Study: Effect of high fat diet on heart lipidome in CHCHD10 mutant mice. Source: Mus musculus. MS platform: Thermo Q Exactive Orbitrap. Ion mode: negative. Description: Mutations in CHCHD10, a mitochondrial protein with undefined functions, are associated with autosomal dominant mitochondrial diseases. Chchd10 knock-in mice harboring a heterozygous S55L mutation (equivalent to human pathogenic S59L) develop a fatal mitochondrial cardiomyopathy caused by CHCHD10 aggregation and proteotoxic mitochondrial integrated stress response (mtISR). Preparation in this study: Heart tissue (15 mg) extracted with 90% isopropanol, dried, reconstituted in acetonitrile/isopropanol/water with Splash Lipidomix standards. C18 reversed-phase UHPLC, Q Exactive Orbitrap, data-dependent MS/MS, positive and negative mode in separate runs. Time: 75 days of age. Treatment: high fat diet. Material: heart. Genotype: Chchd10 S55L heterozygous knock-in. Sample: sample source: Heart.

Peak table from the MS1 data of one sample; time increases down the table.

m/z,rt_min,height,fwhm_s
1566.9644,15.39,1.1e5,114
1026.5102,15.39,8.3e4,14
952.5057,15.39,7.6e4,17
887.5216,15.39,6.7e4,14
774.5057,15.39,6.3e4,8
995.5032,15.39,5.9e4,14
964.5398,15.41,2.8e5,17
913.5411,15.41,2.7e5,19
981.5275,15.41,9.5e4,17
1047.5108,15.41,8.6e4,20
812.5479,15.43,3.0e5,10
927.5229,15.43,1.3e5,16
928.5266,15.43,1.2e5,21
299.2589,15.43,5.1e4,21
1584.1104,15.43,3.9e4,5
686.4771,15.45,1.3e5,13
836.5230,15.45,8.5e4,9
749.5204,15.45,7.4e4,14
880.5366,15.45,6.4e4,9
235.9258,15.45,5.7e4,104
1598.0570,15.45,5.3e4,7
1049.5154,15.45,4.1e4,9
803.5537,15.45,4.0e4,8
1527.0640,15.47,2.4e5,12
926.5918,15.47,1.9e5,13
1575.0712,15.47,9.2e4,9
883.4864,15.47,5.9e4,9
875.4603,15.49,1.7e5,11
865.4599,15.49,6.8e4,12
1595.0500,15.49,4.7e4,8
972.4941,15.49,4.6e4,5
830.4812,15.51,5.3e5,11
1492.0119,15.51,1.4e5,8
843.4797,15.51,1.1e5,11
949.4656,15.51,1.1e5,12
855.4989,15.51,8.5e4,19
844.4212,15.51,8.3e4,12
943.4468,15.51,8.1e4,12
1513.9925,15.51,6.3e4,8
759.5660,15.51,6.0e4,13
966.4531,15.51,5.0e4,11
915.4568,15.51,4.5e4,12
937.5295,15.51,3.9e4,9
881.4778,15.53,3.7e5,12
718.4820,15.53,3.6e5,13
803.4616,15.53,1.5e5,12
898.4656,15.53,1.4e5,9
909.5507,15.53,1.3e5,14
829.4635,15.53,1.3e5,12
886.4320,15.53,7.8e4,11
831.5465,15.53,6.6e4,8
780.5514,15.53,6.4e4,12
897.4540,15.53,6.2e4,8
1069.6710,15.53,4.8e4,11
965.4389,15.53,4.3e4,8
379.1559,15.53,4.1e4,19
953.5403,15.55,1.3e5,12
871.4915,15.55,5.7e4,15
719.4649,15.57,1.5e5,15
792.5196,15.57,1.1e5,14
871.4493,15.57,6.5e4,15
969.5642,15.57,4.0e4,7
912.4090,15.57,3.9e4,9
838.5609,15.58,2.8e5,15
1165.6898,15.58,1.2e5,14
1263.7170,15.58,1.1e5,13
1068.6695,15.58,6.0e4,12
922.4797,15.58,5.0e4,20
839.5056,15.60,1.2e5,13
939.5255,15.60,1.1e5,11
910.5591,15.60,9.5e4,18
1280.7038,15.60,4.6e4,12
633.8855,15.60,4.1e4,20
832.5495,15.62,1.6e5,13
1264.7175,15.62,1.5e5,14
939.4891,15.62,1.5e5,12
748.4921,15.62,8.5e4,11
880.5103,15.62,7.6e4,12
749.4947,15.62,6.7e4,11
1007.5102,15.62,4.4e4,9
940.9976,15.62,3.9e4,12
860.5819,15.64,1.2e5,12
907.4931,15.64,6.3e4,13
901.4730,15.64,4.6e4,7
634.8814,15.66,9.5e4,23
940.4919,15.66,8.0e4,14
1237.6931,15.66,4.3e4,13
808.5142,15.68,4.4e5,14
1247.7241,15.68,3.8e5,12
602.4824,15.68,9.9e4,9
1315.7118,15.68,9.3e4,9
960.4528,15.68,8.3e4,12
632.8863,15.68,4.2e4,25
911.4426,15.68,4.2e4,6
821.5291,15.70,2.5e5,13
932.9993,15.70,1.5e5,13
820.4675,15.70,1.1e5,14
846.4696,15.70,1.1e5,13
791.4975,15.70,9.9e4,13
780.4797,15.70,8.7e4,11
1531.0768,15.70,6.6e4,9
893.4688,15.70,6.4e4,11
966.4657,15.70,6.3e4,11
312.1719,15.70,6.2e4,26
965.4883,15.70,5.8e4,9
855.4657,15.70,5.3e4,11
533.4574,15.70,5.2e4,9
888.4544,15.70,5.1e4,8
949.4412,15.70,4.9e4,11
983.4562,15.70,4.7e4,8
907.4374,15.70,4.7e4,9
906.4864,15.70,4.4e4,12
1535.1046,15.70,4.1e4,7
931.4949,15.72,5.3e5,14
847.4862,15.72,3.5e5,13
898.4852,15.72,2.6e5,13
825.5047,15.72,1.2e5,13
1539.0388,15.72,9.1e4,9
1508.0910,15.72,8.9e4,12
911.4977,15.72,8.6e4,12
753.4715,15.72,7.8e4,9
1526.0204,15.72,7.2e4,8
895.4788,15.72,7.0e4,11
1561.0182,15.72,5.1e4,11
784.5493,15.72,4.7e4,13
1544.0691,15.72,4.1e4,16
932.4988,15.74,3.2e5,15
915.4726,15.74,1.2e5,11
248.9217,15.74,9.5e4,19
811.4994,15.74,7.8e4,12
326.1875,15.74,6.7e4,28
265.1477,15.74,5.9e4,20
950.5852,15.74,5.8e4,13
1552.0480,15.74,4.6e4,8
838.5193,15.76,3.4e5,12
843.5100,15.76,3.4e5,12
231.9315,15.76,3.0e5,74
860.4948,15.76,1.8e5,12
1517.0555,15.76,1.4e5,9
892.4660,15.76,1.2e5,13
851.5183,15.76,9.5e4,9
859.4862,15.76,8.4e4,11
714.4990,15.76,8.3e4,12
905.4807,15.76,8.1e4,12
1530.0736,15.76,7.3e4,8
970.5777,15.76,7.1e4,13
894.4713,15.76,6.2e4,9
362.8750,15.76,5.9e4,8
910.4380,15.76,5.8e4,12
914.4573,15.76,5.8e4,12
965.9929,15.76,5.8e4,16
864.5754,15.76,4.5e4,12
837.4925,15.78,1.5e5,13
868.5318,15.78,1.2e5,7
857.5160,15.78,1.2e5,10
299.9188,15.78,5.5e4,20
858.5140,15.80,1.1e5,9
1585.1170,15.80,9.4e4,6
774.5075,15.82,3.9e5,13
841.5228,15.82,2.3e5,8
795.5586,15.82,1.5e5,8
873.4995,15.82,1.1e5,13
924.4982,15.82,8.1e4,8
753.5978,15.82,7.3e4,9
1029.5388,15.82,6.9e4,6
928.5456,15.82,5.8e4,9
602.8912,15.82,5.7e4,22
766.5029,15.82,5.1e4,9
825.5502,15.82,5.0e4,8
763.5656,15.82,4.7e4,5
893.5667,15.84,4.1e5,9
1221.7474,15.84,3.1e5,12
856.5092,15.84,2.0e5,9
835.5339,15.84,1.7e5,12
1012.5509,15.84,1.5e5,7
961.5508,15.84,1.3e5,7
960.5372,15.84,1.1e5,7
768.5394,15.84,6.8e4,8
880.5884,15.84,5.7e4,6
778.5695,15.86,2.4e5,9
866.5471,15.86,1.6e5,10
560.4765,15.86,7.2e4,30
804.4801,15.86,6.9e4,5
732.5627,15.86,6.1e4,8
1570.0803,15.86,5.9e4,7
811.5344,15.86,5.2e4,10
1003.5221,15.88,1.5e5,6
1002.5083,15.88,1.1e5,5
1054.5222,15.88,1.0e5,5
1594.0875,15.88,7.9e4,8
608.2463,15.88,6.9e4,7
944.5046,15.88,6.6e4,8
925.5066,15.88,6.1e4,5
1273.7407,15.88,4.7e4,6
986.5352,15.90,4.9e5,8
935.5338,15.90,4.2e5,29
902.5318,15.90,3.6e5,22
908.5198,15.90,2.1e5,7
1559.1023,15.90,1.9e5,8
1048.5054,15.90,1.1e5,7
922.5674,15.90,5.9e4,5
981.5229,15.92,2.2e5,12
797.5357,15.92,1.6e5,14
1165.9882,15.92,1.6e5,183
998.4912,15.92,1.5e5,23
619.4349,15.92,1.2e5,12
924.5603,15.92,8.1e4,12
1038.4968,15.92,4.0e4,6
851.4978,15.94,4.2e5,6
934.5229,15.94,3.8e5,24
855.5790,15.95,2.7e5,13
921.5601,15.95,2.3e5,14
796.5142,15.95,1.4e5,13
848.5384,15.95,1.4e5,9
249.9778,15.95,1.2e5,51
793.5230,15.95,5.8e4,9
297.2430,15.95,4.8e4,17
849.9067,15.97,1.9e5,16
964.5424,15.97,1.5e5,9
810.5282,15.97,1.5e5,17
766.5403,15.97,1.2e5,9
1465.9686,15.99,5.1e5,164
760.4923,15.99,1.9e5,13
991.6392,15.99,1.5e5,7
1000.4914,15.99,1.4e5,17
980.5169,16.01,4.5e5,20
834.5656,16.01,2.8e5,8
212.8935,16.01,2.7e5,14
849.9270,16.01,1.5e5,10
212.5199,16.01,1.5e5,12
852.2146,16.01,1.2e5,8
213.1445,16.01,4.4e4,8
212.3924,16.01,4.1e4,8
814.5606,16.03,3.0e5,17
1366.9772,16.03,1.7e5,162
851.1963,16.05,1.9e5,15
212.5154,16.05,5.0e4,12
808.5352,16.07,3.4e5,15
847.5339,16.07,2.3e5,11
1433.0620,16.07,1.5e5,9
999.4948,16.07,1.3e5,15
1568.0662,16.07,1.2e5,16
859.5338,16.09,3.6e5,15
1037.4953,16.09,1.3e5,23
1055.5406,16.09,1.2e5,12
733.5029,16.09,1.0e5,24
982.5244,16.09,8.8e4,12
887.5575,16.11,3.9e5,15
694.9946,16.11,2.0e5,35
812.5237,16.13,2.4e5,16
645.4498,16.13,1.5e5,10
1002.5086,16.13,8.9e4,9
937.5408,16.13,8.4e4,7
878.5377,16.13,4.7e4,6
1545.0731,16.15,3.3e5,10
799.5497,16.15,2.9e5,12
236.1048,16.15,1.0e5,32
1221.7462,16.17,1.3e5,12
809.5406,16.17,1.3e5,14
1006.5335,16.17,8.1e4,8
874.5582,16.17,5.2e4,12
893.5666,16.18,4.4e5,13
866.5469,16.18,2.7e5,13
960.5363,16.18,1.1e5,14
988.5420,16.18,9.7e4,13
294.1786,16.18,8.7e4,13
806.4959,16.20,4.7e5,12
1544.0689,16.20,3.4e5,13
1576.0730,16.20,1.9e5,9
1012.5502,16.20,1.6e5,8
994.5262,16.20,1.5e5,7
1003.5209,16.20,1.1e5,10
1570.0809,16.20,9.5e4,10
1046.5282,16.20,9.1e4,5
801.5036,16.20,8.0e4,6
1045.5247,16.20,7.5e4,10
965.5407,16.20,5.6e4,9
766.5385,16.20,5.5e4,7
689.0051,16.20,5.2e4,15
694.4819,16.22,1.8e5,14
695.4634,16.22,1.6e5,15
874.4826,16.22,8.2e4,8
830.4972,16.22,7.4e4,10
993.5098,16.22,6.3e4,8
822.4718,16.22,5.7e4,6
1180.7404,16.22,5.2e4,10
340.2027,16.22,4.3e4,15
1207.7591,16.24,1.5e5,12
823.4858,16.24,1.2e5,10
961.5502,16.24,1.1e5,8
1054.5236,16.24,7.8e4,8
724.4929,16.24,6.9e4,6
970.5204,16.24,5.3e4,12
1040.5122,16.24,4.8e4,8
1510.0280,16.24,4.6e4,6
822.5270,16.24,4.4e4,13
712.4922,16.26,2.9e5,10
855.4913,16.26,2.0e5,10
906.4887,16.26,1.5e5,8
801.5501,16.26,1.3e5,15
833.5115,16.26,9.6e4,10
346.0553,16.26,8.3e4,9
900.4712,16.26,6.5e4,7
888.5625,16.26,5.8e4,10
928.6074,16.26,5.7e4,8
868.4907,16.26,5.0e4,6
362.8747,16.26,4.0e4,14
952.5295,16.28,6.9e4,9
839.5437,16.30,2.0e5,20
822.5657,16.30,1.0e5,10
732.4984,16.30,6.2e4,7
312.1717,16.30,6.0e4,13
1179.7378,16.30,5.9e4,13
602.8917,16.30,4.1e4,8
836.5810,16.32,1.7e5,8
767.5183,16.32,1.1e5,9
845.5527,16.32,9.5e4,14
762.5736,16.32,7.6e4,8
695.9947,16.32,7.3e4,7
849.5350,16.32,6.4e4,6
525.4629,16.32,5.9e4,9
564.4972,16.32,5.2e4,10
906.5343,16.32,4.8e4,7
242.1756,16.32,4.2e4,12
1553.1278,16.34,4.7e5,7
832.5438,16.34,3.9e5,8
818.5171,16.34,2.8e5,9
831.5276,16.34,2.7e5,9
559.4729,16.34,2.3e5,23
805.5246,16.34,2.1e5,8
1473.0807,16.34,1.9e5,7
675.5200,16.34,1.7e5,8
721.4803,16.34,1.6e5,10
1453.0921,16.34,1.4e5,5
297.1525,16.34,1.3e5,23
899.5152,16.34,1.3e5,6
951.5274,16.34,1.2e5,9
906.6164,16.34,1.2e5,10
1442.0826,16.34,1.1e5,6
1570.1126,16.34,1.1e5,6
945.5105,16.34,1.1e5,10
784.5137,16.34,1.0e5,13
888.6454,16.34,1.0e5,6
629.5134,16.34,7.9e4,6
650.9491,16.34,6.6e4,22
326.1870,16.34,6.4e4,17
341.0031,16.34,5.5e4,3
649.9538,16.34,5.1e4,6
877.5249,16.36,2.8e5,9
1518.1200,16.36,2.6e5,7
747.6557,16.36,1.7e5,8
1467.1242,16.36,1.5e5,5
895.4965,16.36,1.4e5,7
1579.1418,16.36,7.9e4,6
791.5912,16.36,7.3e4,6
533.4571,16.36,5.8e4,10
960.4820,16.36,5.3e4,7
299.2583,16.36,4.6e4,6
748.1081,16.38,6.3e4,8
690.5076,16.38,6.0e4,8
810.5271,16.40,4.3e5,13
692.0004,16.40,2.7e5,92
892.4890,16.40,2.2e5,13
720.4969,16.40,1.5e5,9
634.8808,16.40,1.0e5,19
747.0389,16.40,4.3e4,8
1559.0787,16.42,4.0e5,8
809.5188,16.42,3.9e5,10
814.5375,16.42,1.2e5,9
473.2820,16.42,7.9e4,22
632.9378,16.42,5.5e4,8
932.5016,16.44,2.0e5,6
297.2425,16.44,5.1e4,8
924.4978,16.45,3.9e5,9
919.5051,16.45,2.6e5,9
975.4558,16.45,2.1e5,8
835.1677,16.45,1.6e5,9
934.4562,16.45,1.4e5,7
561.4878,16.45,8.9e4,8
860.5448,16.47,3.9e5,10
979.4529,16.47,3.8e5,11
918.4799,16.47,3.8e5,12
872.4867,16.47,3.4e5,9
902.5181,16.47,3.3e5,6
850.6230,16.47,2.8e5,8
339.1997,16.47,2.6e5,25
1572.1668,16.49,5.0e5,7
208.6348,16.49,4.3e5,9
873.5486,16.49,2.9e5,8
219.0141,16.49,1.9e5,28
208.8856,16.49,1.7e5,8
799.6287,16.49,1.6e5,9
772.6081,16.49,1.5e5,6
208.7601,16.49,7.9e4,7
722.6128,16.51,4.1e5,7
1566.0708,16.51,2.0e5,8
833.9107,16.51,1.6e5,10
810.5663,16.51,1.6e5,13
1529.1276,16.53,4.8e5,9
781.6306,16.53,4.5e5,13
